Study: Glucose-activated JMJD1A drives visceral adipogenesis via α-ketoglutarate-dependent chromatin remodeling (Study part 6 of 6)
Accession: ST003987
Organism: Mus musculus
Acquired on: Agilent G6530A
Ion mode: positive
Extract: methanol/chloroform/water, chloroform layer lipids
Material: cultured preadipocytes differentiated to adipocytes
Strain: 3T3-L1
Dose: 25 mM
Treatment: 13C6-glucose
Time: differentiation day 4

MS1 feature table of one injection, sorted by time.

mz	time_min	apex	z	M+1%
308.294	13.44	3.5e2	-	-
428.380	13.45	8.8e2	-	-
850.634	13.45	8.2e2	1	52
694.595	13.45	6.2e2	-	-
799.676	13.45	4.2e2	-	-
673.609	13.45	3.8e2	1	46
381.300	13.45	3.6e2	-	-
686.583	13.45	3.6e2	-	-
708.578	13.45	3.2e2	-	-
313.327	13.45	2.6e2	-	-
324.235	13.45	2.6e2	-	-
687.595	13.45	2.5e2	-	-
252.190	13.46	7.2e2	-	-
683.585	13.46	5.0e2	-	-
676.548	13.46	3.2e2	-	-
710.585	13.46	3.2e2	-	-
685.585	13.47	3.3e2	-	-
149.953	13.47	2.9e2	-	-
404.235	13.47	2.6e2	-	-
828.683	13.48	8.8e2	-	-
841.711	13.48	7.9e2	1	54
618.550	13.48	6.3e2	-	-
623.564	13.48	6.0e2	1	45
619.548	13.48	5.0e2	-	-
122.096	13.48	4.3e2	-	-
533.454	13.48	3.0e2	-	-
202.145	13.48	2.8e2	-	-
1319.897	13.48	2.6e2	1	67
603.537	13.50	8.4e2	1	56
565.528	13.50	7.3e2	1	39
596.596	13.50	4.3e2	-	-
608.593	13.50	4.3e2	1	46
625.574	13.50	3.5e2	-	-
437.343	13.50	2.8e2	-	-
726.566	13.51	7.4e2	1	56
590.580	13.51	4.3e2	-	-
631.586	13.51	4.0e2	-	-
367.372	13.51	2.8e2	-	-
854.057	13.52	3.2e2	-	-
313.332	13.52	2.9e2	-	-
177.114	13.52	2.7e2	-	-
729.577	13.52	2.7e2	-	-
702.565	13.53	8.8e2	-	-
730.570	13.53	3.3e2	-	-
804.673	13.53	3.0e2	-	-
876.680	13.53	3.0e2	1	73
114.110	13.54	3.8e2	-	-
789.633	13.54	2.9e2	-	-
114.091	13.55	2.6e2	-	-
253.187	13.55	2.5e2	-	-
852.679	13.57	7.9e2	1	47
800.702	13.57	5.6e2	-	-
819.703	13.57	5.3e2	1	80
801.699	13.57	5.3e2	-	-
591.534	13.57	3.1e2	-	-
117.095	13.57	2.8e2	-	-
754.648	13.57	2.7e2	-	-
636.609	13.57	2.6e2	-	-
616.601	13.58	1.1e3	1	43
822.677	13.58	9.2e2	1	64
531.476	13.58	4.0e2	-	-
107.051	13.58	2.8e2	-	-
149.062	13.58	2.7e2	-	-
878.692	13.58	2.6e2	-	-
203.126	13.58	2.5e2	-	-
634.609	13.59	8.4e2	-	-
127.082	13.59	3.3e2	-	-
807.693	13.59	2.6e2	-	-
722.600	13.59	2.5e2	-	-
537.522	13.61	7.7e2	-	-
680.590	13.61	7.7e2	-	-
728.584	13.61	7.0e2	-	-
555.530	13.61	4.4e2	1	49
1371.928	13.61	4.4e2	1	75
536.473	13.61	3.5e2	-	-
133.086	13.61	2.7e2	-	-
772.629	13.61	2.5e2	-	-
694.589	13.62	9.0e2	1	53
614.569	13.62	9.0e2	1	48
693.577	13.62	8.4e2	-	-
823.677	13.62	4.9e2	-	-
387.277	13.62	4.5e2	-	-
533.458	13.62	2.9e2	-	-
773.653	13.62	2.8e2	-	-
540.528	13.62	2.5e2	-	-
130.160	13.63	9.9e2	-	-
829.710	13.63	7.7e2	-	-
639.581	13.63	7.6e2	-	-
313.272	13.63	7.3e2	1	23
810.638	13.63	7.1e2	-	-
188.128	13.63	5.2e2	-	-
802.636	13.63	5.1e2	1	51
237.182	13.63	3.9e2	-	-
808.692	13.63	3.6e2	-	-
101.070	13.63	3.3e2	-	-
369.350	13.63	2.8e2	-	-
282.279	13.63	2.7e2	-	-
130.051	13.63	2.5e2	-	-
637.582	13.64	1.0e3	-	-
635.578	13.64	9.4e2	-	-
